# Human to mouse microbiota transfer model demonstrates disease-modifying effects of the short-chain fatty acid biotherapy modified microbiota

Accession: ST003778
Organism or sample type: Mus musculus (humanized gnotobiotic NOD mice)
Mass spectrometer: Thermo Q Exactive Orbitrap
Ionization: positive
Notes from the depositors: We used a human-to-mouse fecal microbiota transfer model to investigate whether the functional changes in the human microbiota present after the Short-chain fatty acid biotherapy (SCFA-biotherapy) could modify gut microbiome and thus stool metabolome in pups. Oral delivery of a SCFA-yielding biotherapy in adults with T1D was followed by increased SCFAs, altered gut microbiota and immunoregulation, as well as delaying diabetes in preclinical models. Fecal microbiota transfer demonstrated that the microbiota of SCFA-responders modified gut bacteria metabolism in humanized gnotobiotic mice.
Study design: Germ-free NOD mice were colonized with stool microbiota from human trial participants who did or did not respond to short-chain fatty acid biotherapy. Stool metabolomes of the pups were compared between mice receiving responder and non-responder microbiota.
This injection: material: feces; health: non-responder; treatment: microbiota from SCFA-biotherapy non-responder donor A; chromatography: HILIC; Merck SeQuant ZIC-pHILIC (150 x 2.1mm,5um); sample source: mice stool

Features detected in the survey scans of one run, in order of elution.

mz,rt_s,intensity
98.0715,98,1.3e6
141.1138,169,1.3e6
592.4959,186,2.3e6
610.5087,187,1.6e6
612.5226,188,2.2e6
577.4830,188,1.6e6
594.5121,188,1.4e6
565.3512,190,1.5e6
664.4545,190,1.3e6
608.4659,191,3.1e6
610.1851,191,1.5e6
536.1671,193,3.0e6
663.4543,193,2.8e6
570.4823,193,2.0e6
1084.4824,193,1.4e6
551.3349,193,1.3e6
912.4091,194,2.8e6
998.4457,194,2.4e6
595.4929,194,2.0e6
628.5158,194,1.5e6
480.4065,195,2.0e6
609.4712,195,1.9e6
676.4275,195,1.6e6
346.2761,196,1.3e6
569.4777,197,5.0e6
758.5699,197,2.1e6
602.5007,197,1.4e6
806.5696,197,1.3e6
487.3059,197,1.3e6
425.3780,197,1.3e6
415.3579,198,2.7e6
446.3723,198,2.3e6
826.3716,198,1.2e6
913.4125,198,1.2e6
165.0911,199,2.3e6
536.2751,199,2.2e6
289.0923,199,1.8e6
151.0762,199,1.7e6
896.5087,199,1.4e6
497.3241,200,2.3e6
782.5686,200,1.5e6
417.3375,200,1.3e6
760.5847,200,1.3e6
626.5005,200,1.3e6
449.3637,200,1.2e6
466.3899,201,4.9e6
459.3479,201,2.9e6
401.3432,201,2.0e6
422.3286,201,1.9e6
450.3952,201,1.7e6
385.3477,201,1.7e6
664.4975,201,1.5e6
447.3827,201,1.5e6
427.3224,201,1.3e6
329.2492,201,1.2e6
759.5735,201,1.2e6
427.3580,202,5.4e6
463.3790,202,5.2e6
356.2884,202,4.5e6
374.3274,202,3.9e6
895.5053,202,2.6e6
413.3785,202,2.6e6
411.3632,202,2.2e6
464.4114,202,1.7e6
470.2965,202,1.4e6
339.2896,202,1.3e6
462.3635,202,1.2e6
535.2717,203,5.7e6
912.5330,203,3.9e6
493.2937,203,3.4e6
431.3531,203,3.4e6
461.3636,203,2.5e6
403.2847,203,2.1e6
447.3480,203,2.1e6
452.3733,203,1.7e6
379.2847,203,1.4e6
413.3430,203,1.4e6
485.2872,203,1.3e6
735.5818,203,1.2e6
511.3042,204,3.2e6
680.4807,204,3.0e6
736.5906,204,1.8e6
383.3324,204,1.5e6
537.2872,205,3.7e6
419.2435,205,3.2e6
455.2783,205,3.0e6
443.3528,205,2.2e6
696.3110,205,1.7e6
467.2758,205,1.4e6
460.3484,205,1.4e6
423.3291,205,1.3e6
425.3434,205,1.2e6
469.2931,206,4.4e6
479.3734,206,2.7e6
441.3376,206,1.4e6
734.5763,207,2.2e6
854.4971,207,2.0e6
477.3589,207,1.5e6
396.3117,207,2.1e6
337.2741,208,4.8e6
